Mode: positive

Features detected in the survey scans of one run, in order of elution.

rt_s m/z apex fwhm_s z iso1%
203 694.413 7.5e3 2 2 76
203 664.749 4.4e3 4 - -
203 712.006 3.8e3 3 - -
204 933.296 8.3e3 4 - -
204 692.362 4.7e3 2 - -
204 830.844 4.0e3 3 - -
204 991.314 1.7e4 6 - -
204 933.060 1.4e4 5 - -
204 991.063 1.3e4 4 - -
204 881.222 9.7e3 3 - -
204 991.627 7.0e3 5 - -
204 699.347 4.1e3 2 - -
204 766.936 3.7e3 2 - -
204 692.190 3.6e3 2 3 100
205 991.374 1.7e4 4 - -
205 881.335 8.1e3 4 - -
205 584.351 8.0e3 2 3 101
205 655.341 6.1e3 2 - -
205 273.951 3.9e3 7 - -
205 257.975 3.9e3 5 - -
205 991.502 1.2e4 3 - -
205 586.778 3.6e3 2 2 39
205 654.340 3.9e3 3 - -
206 388.193 1.4e4 2 2 45
206 203.063 1.3e4 3 1 13
206 805.786 3.9e3 2 - -
206 805.385 5.4e3 3 - -
206 805.587 4.7e3 2 - -
206 842.398 4.7e3 2 - -
206 873.945 4.1e3 2 - -
206 414.202 3.8e3 2 - -
207 637.865 1.8e4 2 2 76
207 805.192 4.7e3 2 - -
207 708.289 4.7e3 2 - -
207 842.799 4.5e3 2 - -
207 273.955 4.0e3 3 - -
208 904.408 6.6e3 5 - -
208 775.712 4.6e3 2 - -
208 474.358 8.9e3 2 1 29
208 573.279 8.3e3 2 - -
208 395.172 6.3e3 2 - -
208 592.252 5.8e3 2 2 58
208 678.694 4.8e3 2 - -
208 584.269 4.1e3 2 - -
208 555.353 3.9e3 2 2 57
209 775.427 9.8e3 4 - -
209 304.248 8.4e3 2 - -
209 723.872 8.4e3 3 - -
209 775.571 7.5e3 3 - -
209 284.054 1.0e4 3 - -
209 236.999 5.3e3 8 - -
209 688.044 4.9e3 3 - -
209 825.245 4.7e3 3 - -
210 262.073 1.1e4 1 - -
210 687.712 8.2e3 3 - -
210 687.540 6.0e3 3 3 124
210 825.052 5.6e3 3 - -
210 177.951 4.6e3 3 - -
210 273.951 4.0e3 3 - -
210 577.366 5.1e3 2 2 56
210 825.452 3.7e3 5 - -
210 331.209 9.0e3 4 - -
211 98.984 4.3e3 3 - -
211 151.034 8.3e3 98 - -
211 239.966 7.7e3 15 - -
211 90.526 3.9e3 67 - -
212 255.945 1.3e4 15 - -
212 599.376 5.6e3 2 - -
212 551.480 4.3e3 2 - -
212 520.246 9.6e3 2 2 64
212 551.315 5.5e3 2 - -
212 661.371 4.0e3 2 - -
212 193.131 4.0e3 2 - -
213 882.891 3.5e3 1 - -
213 824.853 3.7e3 2 - -
213 621.391 6.5e3 2 - -
213 845.869 3.5e3 3 - -
214 678.577 5.5e3 2 - -
214 678.773 5.2e3 2 - -
214 847.961 5.1e3 2 2 53
214 690.127 4.7e3 2 - -
214 678.973 3.6e3 2 - -
214 648.764 8.6e3 2 - -
214 272.936 7.0e3 2 - -
214 689.884 5.5e3 2 2 57
214 779.401 8.0e3 2 3 133
214 273.955 4.1e3 13 - -
214 61.008 4.1e3 91 - -
214 594.545 3.6e3 2 - -
214 643.408 7.0e3 2 2 70
214 645.884 3.5e3 2 - -
215 81.520 1.1e4 92 - -
215 177.951 4.5e3 23 - -
215 257.975 4.0e3 4 - -
215 720.640 3.7e3 2 - -
216 695.881 2.2e4 2 2 75
216 476.908 1.3e4 2 3 79
216 706.871 1.3e4 2 2 62
216 714.854 1.1e4 2 2 64
216 613.342 7.8e3 2 - -
216 665.417 6.9e3 2 2 70
216 236.168 6.3e3 4 - -
216 489.555 3.5e3 1 - -
216 998.696 5.9e3 3 - -
216 832.083 5.7e3 2 3 82
216 998.503 5.5e3 2 - -
216 832.245 5.2e3 3 - -
216 998.301 4.8e3 3 - -
216 584.565 4.4e3 2 - -
216 998.095 3.8e3 2 - -
217 825.443 8.8e3 2 - -
217 149.058 1.3e4 3 - -
217 687.429 6.9e3 2 2 71
217 295.048 4.4e3 2 - -
217 703.574 4.3e3 11 - -
217 464.302 4.3e3 2 - -
218 646.325 2.2e4 3 1 32
218 655.810 4.9e3 1 2 105
218 525.248 4.2e3 2 - -
218 524.851 4.2e3 2 - -
218 861.425 9.8e3 3 3 147
218 656.058 6.6e3 2 2 42
218 525.052 6.1e3 2 - -
218 736.397 2.1e4 2 2 47
218 981.523 4.4e3 2 3 92
219 736.150 1.2e4 2 2 141
219 709.445 8.8e3 2 2 65
219 456.185 6.9e3 2 2 44
219 796.769 6.5e3 2 3 75
219 478.977 6.2e3 2 - -
219 745.889 4.2e3 2 - -
219 596.908 3.9e3 2 - -
219 257.979 3.8e3 3 - -
219 480.624 5.8e3 2 - -
219 796.933 5.4e3 2 3 77
219 130.966 1.9e4 120 - -
219 331.205 1.8e4 2 - -
219 257.975 3.6e3 2 - -
219 493.651 7.5e3 2 3 74
219 495.304 6.4e3 2 3 67
219 237.002 4.7e3 2 - -
220 731.460 6.9e3 2 2 66
220 218.974 3.5e3 4 - -
220 885.278 4.0e3 2 - -
221 737.398 1.2e4 3 - -
221 884.683 1.1e4 3 - -
221 884.882 9.1e3 3 - -
221 508.326 8.5e3 2 - -
221 737.235 8.2e3 2 3 117
221 737.732 7.4e3 2 - -
221 885.082 7.3e3 2 - -
221 884.477 7.3e3 3 - -
221 753.971 4.9e3 2 - -
221 342.078 7.8e3 2 - -
221 509.979 6.8e3 2 3 87
221 884.280 4.0e3 2 - -
221 185.113 4.4e3 14 - -
222 523.002 9.7e3 2 3 75
222 775.483 5.3e3 2 2 80
222 524.990 5.5e3 1 - -
222 416.352 4.9e3 2 - -
222 777.961 3.5e3 2 - -
223 147.035 3.5e3 12 - -
223 537.675 9.6e3 2 3 84
223 539.327 8.0e3 2 3 62
223 231.904 5.5e3 3 - -
223 797.492 5.2e3 2 2 83
223 857.463 7.0e3 2 3 127
223 653.086 4.4e3 2 - -
223 199.188 4.3e3 17 - -
223 858.467 4.2e3 3 - -
224 552.352 8.8e3 2 3 86
224 554.003 7.1e3 2 3 74
225 337.227 1.5e4 2 1 24
225 257.975 3.6e3 4 - -
225 567.024 8.6e3 2 3 79
225 771.372 6.1e3 2 2 93
225 568.681 6.2e3 2 3 75
225 326.084 1.1e4 2 - -
225 328.081 3.5e3 1 - -
226 581.703 6.4e3 2 3 103
226 583.353 5.2e3 1 3 88
226 255.942 1.1e4 2 - -
226 236.999 5.2e3 19 - -
226 914.096 7.4e3 3 - -
226 914.495 5.0e3 2 - -
227 761.912 8.0e3 2 3 69
227 914.297 6.8e3 3 - -
227 761.743 6.5e3 3 2 85
227 596.379 5.9e3 2 3 73
227 913.890 5.9e3 3 - -
227 598.030 3.7e3 2 - -
227 762.423 3.5e3 3 - -
228 141.000 7.9e3 112 - -
228 398.763 4.6e3 14 - -
228 401.113 3.6e3 1 - -
228 611.055 4.0e3 2 - -
228 505.721 3.8e3 1 - -
229 124.086 4.9e3 53 - -
229 204.173 5.2e3 2 - -
230 871.972 5.2e3 2 - -
230 676.798 8.8e3 2 2 68
230 430.329 8.6e3 2 - -
230 657.823 5.8e3 2 2 59
230 872.222 5.4e3 2 - -
230 786.591 3.6e3 6 - -
230 315.180 3.5e3 2 - -
230 759.569 6.7e3 10 - -
231 754.529 4.0e3 4 - -
232 648.846 4.0e3 2 - -
232 393.223 5.6e3 3 - -
232 781.552 4.6e3 6 - -
233 231.907 4.1e3 4 - -
233 809.582 3.9e3 3 - -
233 785.589 3.8e3 10 - -
234 837.427 4.2e3 3 - -
235 834.367 1.4e4 5 - -
235 834.522 1.0e4 3 - -
235 784.582 7.6e3 11 - -
235 862.567 3.9e3 3 - -
235 774.913 1.4e4 3 - -
235 414.336 4.6e3 1 - -
235 724.524 4.6e3 3 - -
235 678.368 4.4e3 2 - -
235 774.846 1.5e4 4 - -
235 774.988 1.1e4 4 - -
235 428.316 8.9e3 2 - -
235 903.981 7.2e3 4 - -
235 638.287 4.6e3 3 - -
236 903.895 7.9e3 4 - -
236 758.567 1.6e4 24 - -
236 723.388 1.2e4 7 - -
236 810.591 6.3e3 3 - -
236 775.129 8.7e3 4 - -
236 780.551 8.4e3 16 - -
236 784.578 7.4e3 3 - -
236 782.563 7.3e3 16 - -
236 679.858 6.9e3 2 - -
236 678.301 4.8e3 6 - -
236 760.581 1.2e4 12 - -
236 678.115 7.9e3 5 - -
236 679.689 4.8e3 2 3 99
237 723.049 9.6e3 4 - -
237 832.592 5.0e3 2 - -
238 721.482 2.5e4 3 - -
238 890.828 2.4e4 5 - -
238 890.999 1.7e4 3 - -
238 946.501 1.5e4 2 - -
238 891.119 8.8e3 4 - -
238 606.087 8.4e3 2 - -
238 723.522 5.7e3 3 - -
238 942.231 4.9e3 3 - -
238 831.682 4.0e3 2 - -
238 946.377 2.6e4 3 - -
238 658.877 1.1e4 3 - -
238 739.966 5.8e3 3 - -
238 740.082 5.6e3 3 - -
238 723.586 4.6e3 3 - -
238 806.564 4.5e3 3 1 75
238 810.602 4.1e3 7 - -
238 759.565 1.0e4 2 - -
239 775.061 5.7e3 3 - -
239 900.485 8.1e3 3 - -
239 946.820 4.9e3 2 - -
240 786.605 5.0e3 6 - -
240 841.671 8.7e3 4 - -
240 903.810 5.4e3 2 - -
240 749.400 3.9e3 4 - -
241 934.497 1.0e4 4 - -
241 198.941 1.4e4 1 - -
241 393.223 5.8e3 4 - -
241 798.216 4.9e3 2 - -
241 785.594 4.8e3 3 - -
242 798.324 5.7e3 2 - -
242 890.472 5.1e3 3 - -
242 882.804 4.8e3 2 - -
242 738.391 4.1e3 2 - -
242 366.140 2.2e4 13 1 15
242 794.476 1.3e4 2 - -
242 512.197 1.0e4 13 - -
242 274.093 4.0e3 6 - -
243 934.262 1.0e4 3 - -
243 799.425 4.3e3 3 - -
243 274.090 3.8e3 6 - -
243 803.290 8.6e3 6 - -
243 724.926 3.9e3 3 - -
244 690.984 5.5e3 2 - -
244 834.444 3.8e3 3 - -
244 841.447 1.0e4 5 - -
244 903.812 4.8e3 3 - -
244 784.588 4.2e3 5 - -
244 786.600 3.8e3 3 - -
245 882.468 8.7e3 4 - -
245 847.277 5.0e3 3 - -
245 760.592 6.8e3 3 - -
245 842.402 3.9e3 2 - -
245 255.942 5.1e3 3 - -
246 841.286 9.2e3 2 - -
246 786.614 3.6e3 3 - -
246 781.558 9.0e3 5 - -
246 803.300 7.7e3 7 - -
246 688.460 7.1e3 3 - -
246 759.574 5.7e3 4 - -
247 890.828 6.4e3 3 - -
247 882.637 5.8e3 4 - -
248 296.117 4.7e3 2 - -
248 786.603 4.3e3 4 - -
248 946.314 4.5e3 4 - -
248 299.111 4.1e3 2 - -
248 988.647 1.0e4 3 - -
248 810.609 3.8e3 2 - -
248 990.054 3.5e3 2 - -
249 988.764 8.5e3 3 - -
249 990.872 4.2e3 3 - -
249 759.057 5.0e3 4 - -
249 760.581 5.0e3 3 - -
250 934.254 4.3e3 3 - -
250 375.236 3.8e3 2 - -
250 992.116 3.5e3 2 - -
251 810.591 3.4e3 4 - -
251 688.597 4.9e3 3 - -
251 757.301 5.9e3 2 - -
251 393.222 3.9e3 4 - -
252 806.124 3.7e3 3 - -
253 487.154 4.9e3 2 - -
253 942.467 4.8e3 3 - -
253 722.250 4.3e3 5 - -
253 946.445 4.1e3 2 - -
253 357.137 3.5e3 4 - -
253 266.174 9.0e3 3 - -
253 803.286 5.1e3 4 - -
253 239.966 4.8e3 11 - -
253 226.178 4.2e3 2 - -
254 841.278 5.8e3 2 - -
254 231.904 4.4e3 4 - -
255 836.016 4.6e3 3 - -
256 757.357 4.6e3 2 - -
256 247.244 1.4e4 2 - -
256 786.351 5.4e3 3 - -
256 851.869 6.0e3 4 - -
256 786.423 5.4e3 3 - -
257 479.143 2.3e4 3 1 17
257 439.163 4.9e3 3 - -
258 202.215 7.1e3 2 - -
258 290.074 7.4e3 4 - -
258 292.076 3.7e3 4 - -
259 353.231 8.7e3 3 - -
259 239.966 5.0e3 4 - -
259 890.881 4.2e3 3 - -
259 797.167 4.3e3 3 - -
259 262.110 3.7e3 2 - -
259 177.949 3.4e3 2 - -
261 199.182 1.2e4 2 - -
261 841.456 3.9e3 3 - -
264 585.269 5.1e3 2 - -
265 246.151 9.6e3 4 - -
266 826.883 4.1e3 3 - -
267 257.131 5.7e3 2 - -
270 185.113 4.7e3 19 - -
270 177.951 3.6e3 7 - -
271 188.919 1.0e4 1 - -
271 151.035 8.1e3 5 - -
271 231.908 7.1e3 52 - -
271 273.956 5.2e3 42 - -
271 272.933 7.1e3 27 - -
271 141.958 4.7e3 29 - -
271 90.525 4.0e3 6 - -
272 181.123 3.6e3 3 - -
272 165.046 6.8e3 127 - -
274 557.220 1.6e4 2 1 22
276 760.579 3.6e3 9 - -
276 160.986 7.1e3 33 - -
276 287.173 6.8e3 2 - -
277 367.136 6.1e3 3 - -
277 316.249 5.3e3 2 - -
278 239.969 6.1e3 1 - -
278 250.177 1.0e4 7 - -
280 141.982 4.2e3 3 - -
280 301.076 3.9e3 39 - -
281 255.945 1.0e4 35 - -
282 271.188 9.3e3 3 - -
283 126.990 4.0e3 11 - -
283 247.176 5.2e3 3 - -
284 292.150 1.9e4 2 1 13
285 160.985 6.8e3 3 - -
285 236.999 5.5e3 51 - -
285 758.575 3.7e3 2 - -
285 255.010 3.6e3 104 - -
285 156.041 8.4e3 127 2 17
287 760.588 3.6e3 6 1 58
287 359.289 4.4e3 2 - -
287 206.190 3.7e3 2 - -
287 272.933 7.4e3 3 - -
288 758.568 3.9e3 35 1 57
290 353.157 1.7e4 3 1 16
290 167.012 1.0e4 32 - -
290 239.966 7.2e3 13 1 23
290 128.019 8.7e3 125 - -
290 215.092 4.7e3 53 - -
291 160.986 7.3e3 74 - -
